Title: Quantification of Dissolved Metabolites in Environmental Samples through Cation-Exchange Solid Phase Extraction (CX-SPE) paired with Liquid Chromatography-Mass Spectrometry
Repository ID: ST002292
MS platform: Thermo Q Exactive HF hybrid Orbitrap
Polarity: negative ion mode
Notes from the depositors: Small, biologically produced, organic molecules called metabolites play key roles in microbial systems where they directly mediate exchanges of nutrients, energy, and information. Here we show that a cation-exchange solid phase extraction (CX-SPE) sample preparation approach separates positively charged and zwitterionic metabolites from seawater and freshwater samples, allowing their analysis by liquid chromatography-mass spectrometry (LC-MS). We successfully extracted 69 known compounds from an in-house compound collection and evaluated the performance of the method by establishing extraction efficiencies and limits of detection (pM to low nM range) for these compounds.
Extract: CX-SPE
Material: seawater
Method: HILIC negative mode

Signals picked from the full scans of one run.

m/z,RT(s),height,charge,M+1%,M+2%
136.051,216,3.5e5,-,-,-
148.051,216,3.4e5,-,-,-
169.069,216,3.4e5,-,-,-
110.035,216,3.1e5,-,-,-
186.078,216,3.1e5,-,-,-
159.067,216,3.1e5,-,-,-
114.935,221,5.3e5,-,-,-
215.002,222,2.8e5,-,-,-
173.986,224,2.6e6,1,6,4
225.981,225,3.9e5,-,-,-
227.997,227,2.0e6,1,6,4
169.976,227,1.5e6,-,-,-
61.987,231,2.3e6,-,-,-
115.025,234,2.9e5,-,-,-
121.051,235,5.4e5,-,-,-
131.035,235,3.7e5,-,-,-
82.953,238,2.6e6,-,-,-
84.950,238,9.4e5,-,-,-
114.935,240,5.1e5,-,-,-
65.013,245,1.1e6,-,-,-
68.013,245,3.9e5,-,-,-
115.026,246,4.4e6,1,4,-
114.019,246,2.5e6,-,-,-
61.996,246,2.9e5,-,-,-
91.029,250,1.1e6,-,-,-
114.935,253,5.1e5,-,-,-
66.009,255,3.2e5,-,-,-
135.944,258,4.5e5,-,-,-
61.996,258,3.0e5,-,-,-
120.056,263,6.8e5,-,-,-
118.040,263,3.5e5,-,-,-
147.067,263,3.2e5,-,-,-
186.078,263,3.0e5,-,-,-
159.067,263,2.9e5,-,-,-
114.935,267,4.6e5,-,-,-
172.957,274,9.4e5,-,-,-
109.040,280,1.2e6,-,-,-
227.997,283,1.8e6,-,-,-
154.947,285,3.8e5,-,-,-
148.051,287,4.0e5,-,-,-
82.040,292,8.1e5,-,-,-
124.051,292,3.0e5,-,-,-
122.035,292,2.9e5,-,-,-
126.904,294,2.1e6,-,-,-
235.954,295,3.8e5,-,-,-
139.031,295,3.9e5,-,-,-
92.024,298,8.3e5,-,-,-
145.051,298,7.6e5,-,-,-
134.035,298,4.0e5,-,-,-
66.009,298,3.2e5,-,-,-
90.009,298,3.0e5,-,-,-
186.078,298,3.0e5,-,-,-
106.040,300,1.0e7,-,-,-
130.040,300,6.1e5,-,-,-
133.051,300,5.2e5,-,-,-
131.035,300,4.9e5,-,-,-
61.001,300,3.4e5,-,-,-
273.077,303,8.9e5,1,8,-
61.987,304,2.2e8,1,0,1
146.965,304,3.3e6,-,-,-
62.984,304,1.0e6,-,-,-
248.894,304,5.2e5,-,-,-
124.983,304,4.9e5,-,-,-
114.935,306,4.8e5,-,-,-
65.013,307,1.1e6,-,-,-
66.009,307,2.8e5,-,-,-
190.001,308,3.6e5,-,-,-
94.029,309,1.3e6,1,5,-
178.081,310,4.4e5,-,-,-
179.087,311,6.7e6,1,6,1
180.093,312,9.1e5,1,10,-
135.097,312,3.8e5,1,11,-
117.055,313,2.8e5,-,-,-
114.935,323,4.5e5,-,-,-
114.935,328,4.1e5,-,-,-
135.944,334,4.3e5,-,-,-
159.067,336,3.6e5,-,-,-
186.078,336,3.4e5,-,-,-
61.001,342,3.2e5,-,-,-
89.023,343,9.0e5,-,-,-
200.002,343,6.1e5,1,7,-
183.004,351,3.0e5,-,-,-
66.009,351,2.8e5,-,-,-
83.024,352,1.6e6,1,3,-
82.040,352,9.9e5,-,-,-
65.013,352,8.0e5,-,-,-
145.051,352,7.1e5,-,-,-
92.024,352,6.2e5,-,-,-
110.035,352,3.8e5,-,-,-
136.051,352,3.6e5,-,-,-
68.013,352,3.6e5,-,-,-
114.935,353,4.3e5,-,-,-
114.935,361,3.9e5,-,-,-
61.000,364,3.6e5,-,-,-
106.040,368,9.6e6,1,6,-
109.040,368,1.3e6,1,6,-
107.035,368,1.3e6,-,-,-
91.029,368,1.1e6,-,-,-
132.056,368,8.6e5,-,-,-
92.024,368,6.6e5,-,-,-
145.051,368,6.5e5,-,-,-
120.056,368,6.2e5,-,-,-
121.051,368,4.8e5,1,7,-
133.051,368,4.6e5,-,-,-
130.040,368,4.4e5,-,-,-
136.051,368,4.4e5,-,-,-
68.013,368,4.3e5,-,-,-
110.035,368,4.0e5,-,-,-
131.035,368,3.7e5,-,-,-
114.935,368,3.7e5,-,-,-
163.062,368,3.7e5,-,-,-
148.051,368,3.5e5,-,-,-
82.029,368,3.3e5,-,-,-
147.067,368,3.3e5,-,-,-
150.067,368,3.2e5,-,-,-
122.035,368,2.9e5,-,-,-
65.013,373,1.1e6,-,-,-
163.062,373,4.1e5,-,-,-
66.009,373,3.2e5,-,-,-
114.935,378,3.6e5,-,-,-
61.996,400,2.9e5,-,-,-
65.013,401,6.7e5,-,-,-
200.002,402,1.7e7,1,7,4
107.035,417,1.1e6,-,-,-
65.013,417,7.1e5,-,-,-
61.001,427,4.4e5,-,-,-
114.935,428,2.9e5,-,-,-
168.049,430,1.1e6,-,-,-
128.034,430,3.7e5,-,-,-
114.019,431,5.8e5,-,-,-
91.029,436,5.2e5,1,7,-
65.013,436,4.0e5,-,-,-
106.040,456,6.5e6,-,-,-
91.029,456,9.0e5,1,5,-
65.013,456,7.1e5,-,-,-
92.024,456,5.9e5,-,-,-
145.051,456,5.8e5,1,8,-
120.056,456,4.5e5,-,-,-
68.013,456,4.4e5,-,-,-
121.051,456,4.2e5,-,-,-
136.051,456,4.1e5,-,-,-
148.051,456,3.9e5,-,-,-
131.035,456,3.6e5,-,-,-
123.055,456,3.6e5,-,-,-
134.035,456,3.4e5,-,-,-
130.040,456,3.3e5,-,-,-
61.001,456,3.3e5,-,-,-
163.062,456,3.2e5,-,-,-
110.035,456,3.1e5,-,-,-
118.040,456,2.9e5,-,-,-
66.009,456,2.9e5,-,-,-
122.035,456,2.8e5,-,-,-
133.051,457,3.1e5,-,-,-
61.987,458,2.4e6,-,-,-
172.991,460,3.4e6,1,6,5
107.035,465,1.2e6,-,-,-
139.006,468,5.9e5,-,-,-
61.987,472,2.4e6,-,-,-
170.996,474,5.9e5,-,-,-
256.086,480,2.8e5,-,-,-
254.882,496,6.3e5,-,-,-
80.916,497,6.7e6,-,-,-
78.918,497,5.4e6,-,-,-
142.916,497,7.6e5,-,-,-
140.918,497,6.7e5,-,-,-
252.884,497,5.5e5,-,-,-
145.051,514,5.6e5,-,-,-
152.002,515,3.0e5,-,-,-
165.981,520,5.6e5,-,-,-
167.997,521,5.3e5,-,-,-
137.986,531,4.1e6,1,3,4
154.947,540,1.4e6,-,-,-
172.957,541,3.6e6,-,-,-
173.957,541,3.5e5,-,-,-
61.001,541,3.1e5,-,-,-
171.067,546,3.8e5,-,-,-
65.013,547,4.9e5,-,-,-
133.051,547,3.0e5,-,-,-
187.097,554,5.4e5,1,11,-
208.934,555,3.5e6,-,-,-
210.931,555,1.4e6,-,-,-
96.969,555,7.8e5,-,-,-
288.909,555,4.9e5,-,-,-
92.927,555,4.7e5,-,-,-
257.939,555,3.8e5,-,-,-
132.867,555,3.3e5,-,-,-
98.966,555,3.3e5,-,-,-
209.934,555,3.2e5,-,-,-
246.057,556,1.5e6,1,10,34
88.003,556,4.5e5,-,-,-
196.065,556,4.3e5,1,10,-
134.894,556,3.6e5,-,-,-
169.833,556,3.6e5,-,-,-
94.924,556,3.1e5,-,-,-
167.836,556,2.9e5,-,-,-
286.912,558,1.0e6,-,-,-
248.973,567,5.5e7,1,2,-
166.054,567,2.6e7,-,-,-
106.040,567,1.1e7,1,5,3
107.035,567,7.8e6,1,4,27
132.056,567,4.1e6,1,7,-
121.051,567,2.6e6,-,-,-
131.035,567,2.1e6,-,-,-
118.040,567,2.1e6,-,-,-
145.051,567,1.9e6,1,9,-
90.009,567,1.8e6,-,-,-
133.051,567,1.8e6,-,-,-
91.029,567,1.7e6,1,6,-
171.067,567,1.6e6,1,7,-
157.051,567,1.6e6,-,-,-
122.035,567,1.5e6,-,-,-
148.051,567,1.5e6,-,-,-
134.035,567,1.4e6,-,-,-
120.056,567,1.4e6,-,-,-
130.040,567,1.3e6,-,-,-
159.067,567,1.2e6,-,-,-
93.008,567,1.1e6,-,-,-
136.051,567,1.0e6,-,-,-
147.067,567,1.0e6,-,-,-
105.045,567,9.6e5,-,-,-
119.024,567,9.6e5,-,-,-
96.959,567,9.0e5,-,-,-
163.062,567,8.9e5,-,-,-
175.062,567,7.8e5,-,-,-
173.083,567,7.2e5,-,-,-
150.067,567,6.9e5,-,-,-
156.996,567,6.5e5,-,-,-
92.024,567,6.3e5,-,-,-
186.078,567,6.2e5,-,-,-
172.062,567,6.1e5,-,-,-
162.067,567,6.1e5,-,-,-
82.040,567,6.0e5,-,-,-
200.094,567,5.9e5,-,-,-
179.057,567,5.4e5,-,-,-
189.078,567,5.4e5,-,-,-
121.040,567,5.3e5,-,-,-
133.040,567,5.2e5,-,-,-
135.067,567,5.0e5,-,-,-
237.125,567,4.9e5,-,-,-
144.056,567,4.9e5,-,-,-
199.007,567,4.8e5,-,-,-
146.072,567,4.7e5,-,-,-
95.024,567,4.7e5,-,-,-
161.046,567,4.7e5,-,-,-
160.051,567,4.7e5,-,-,-
198.078,567,4.7e5,-,-,-
149.046,567,4.6e5,-,-,-
187.062,567,4.6e5,-,-,-
123.055,567,4.6e5,-,-,-
108.056,567,4.4e5,-,-,-
177.078,567,4.3e5,-,-,-
146.035,567,4.2e5,-,-,-
202.073,567,4.1e5,-,-,-
201.078,567,4.0e5,-,-,-
116.024,567,4.0e5,-,-,-
124.051,567,3.9e5,-,-,-
173.046,567,3.8e5,-,-,-
132.867,567,3.7e5,-,-,-
184.062,567,3.6e5,-,-,-
216.089,567,3.6e5,-,-,-
164.046,567,3.6e5,-,-,-
185.083,567,3.6e5,-,-,-
346.872,567,3.5e5,-,-,-
191.094,567,3.5e5,-,-,-
152.046,567,3.5e5,-,-,-
225.089,567,3.4e5,-,-,-
108.019,567,3.3e5,-,-,-
135.056,567,3.3e5,-,-,-
148.952,567,3.3e5,-,-,-
94.029,567,3.2e5,-,-,-
137.035,567,3.2e5,-,-,-
110.035,567,3.2e5,-,-,-
138.066,567,3.2e5,-,-,-
151.062,567,3.1e5,-,-,-
79.956,567,3.1e5,-,-,-
150.030,567,3.0e5,-,-,-
190.073,567,3.0e5,-,-,-
125.035,567,3.0e5,-,-,-
123.019,567,3.0e5,-,-,-
97.040,567,3.0e5,-,-,-
117.019,567,2.9e5,-,-,-
134.864,567,2.9e5,-,-,-
174.067,567,2.8e5,-,-,-
158.072,567,2.8e5,-,-,-
89.013,567,2.8e5,-,-,-
158.046,567,2.8e5,-,-,-
191.057,567,2.8e5,-,-,-
61.987,568,3.4e6,-,-,-
66.009,568,4.4e5,-,-,-
61.001,588,3.2e5,-,-,-
61.001,591,4.8e5,-,-,-
96.976,595,8.9e5,-,-,-
96.976,603,8.4e5,-,-,-
230.013,603,7.3e5,-,-,-
176.994,603,3.0e5,-,-,-
173.081,604,3.5e5,-,-,-
61.996,605,2.9e5,-,-,-
128.032,613,1.7e6,1,2,-
107.035,614,2.7e6,1,4,-
132.056,614,1.2e6,1,9,-
121.051,614,9.3e5,-,-,-
131.035,614,7.1e5,-,-,-
120.056,614,5.8e5,-,-,-
148.051,614,5.8e5,-,-,-
100.985,614,5.5e5,-,-,-
118.040,614,5.4e5,-,-,-
157.051,614,5.4e5,-,-,-
130.040,614,5.2e5,-,-,-
134.035,614,5.0e5,-,-,-
66.009,614,5.0e5,-,-,-
163.062,614,4.6e5,-,-,-
122.035,614,4.5e5,-,-,-
171.067,614,4.5e5,-,-,-
133.051,614,4.4e5,-,-,-
90.009,614,4.4e5,-,-,-
159.067,614,4.4e5,-,-,-
175.062,614,3.6e5,-,-,-
147.067,614,3.6e5,-,-,-
189.078,614,3.0e5,-,-,-
72.992,614,2.9e5,-,-,-
95.975,618,7.4e5,-,-,-
80.964,628,7.7e5,-,-,-
121.029,628,3.5e5,-,-,-
85.028,628,3.4e5,-,-,-
129.018,629,1.3e6,1,6,-
65.013,633,8.0e5,-,-,-
105.045,633,3.7e5,-,-,-
145.051,639,6.8e5,-,-,-
65.013,639,6.4e5,-,-,-
61.001,639,5.2e5,-,-,-
92.024,639,5.1e5,-,-,-
82.029,639,4.1e5,-,-,-
68.013,639,3.6e5,-,-,-
66.009,639,3.6e5,-,-,-
122.035,639,3.1e5,-,-,-
121.029,641,3.8e5,-,-,-
61.987,643,2.1e6,-,-,-
61.996,645,3.3e5,-,-,-
195.051,646,9.3e5,1,7,-
115.003,651,2.1e6,1,4,-
71.013,652,4.7e5,-,-,-
91.058,652,2.8e5,-,-,-
132.056,657,7.0e5,-,-,-
76.969,661,3.4e6,-,-,-
61.001,666,2.9e5,-,-,-
232.925,669,8.9e5,-,-,-
107.036,669,5.3e5,-,-,-
190.991,670,3.2e5,2,22,-
173.957,675,5.8e5,-,-,-
94.979,676,2.7e7,-,-,-
95.979,677,1.4e6,-,-,-
351.042,679,1.6e6,1,13,-
165.019,691,2.4e6,1,9,-
121.028,691,9.6e5,1,6,-
61.001,707,3.6e5,-,-,-
214.080,708,2.8e5,-,-,-
172.957,712,5.5e6,-,-,-
96.976,712,9.6e5,-,-,-
61.987,713,2.1e6,-,-,-
131.035,715,3.6e5,-,-,-
135.944,719,4.7e5,-,-,-
80.964,721,5.6e5,-,-,-
65.013,726,3.9e5,-,-,-
194.906,727,2.8e5,-,-,-
229.018,728,4.0e5,1,11,-
61.001,729,3.4e5,-,-,-
154.947,730,2.2e6,-,-,-
80.964,730,5.1e5,-,-,-
174.954,730,3.8e5,-,-,-
100.985,739,6.3e5,-,-,-
65.013,756,5.4e5,-,-,-
147.029,758,3.8e5,-,-,-
353.150,761,3.8e6,-,-,-
352.146,761,4.8e5,-,-,-
389.127,761,3.6e5,-,-,-
375.132,761,3.0e5,-,-,-
117.018,763,2.9e5,-,-,-
121.043,764,7.8e6,1,5,1
77.053,765,5.7e5,-,-,-
171.015,766,6.8e5,-,-,-
61.997,772,2.9e5,-,-,-
61.987,777,1.7e6,-,-,-
122.967,778,3.8e5,-,-,-
103.003,792,2.9e5,-,-,-
61.987,795,1.7e6,-,-,-
118.040,795,3.5e5,-,-,-
80.964,798,6.2e5,-,-,-
133.013,799,2.2e6,1,5,-
121.029,799,2.9e5,-,-,-
165.019,800,9.3e5,1,11,-
92.024,807,3.6e5,-,-,-
228.932,808,6.0e5,-,-,-
131.035,813,4.6e5,-,-,-
118.040,813,3.6e5,-,-,-
122.035,813,3.0e5,-,-,-
162.959,816,5.5e5,-,-,-
135.944,822,5.8e5,-,-,-
294.904,825,3.0e5,-,-,-
80.964,837,5.3e5,-,-,-
188.939,837,3.6e5,-,-,-
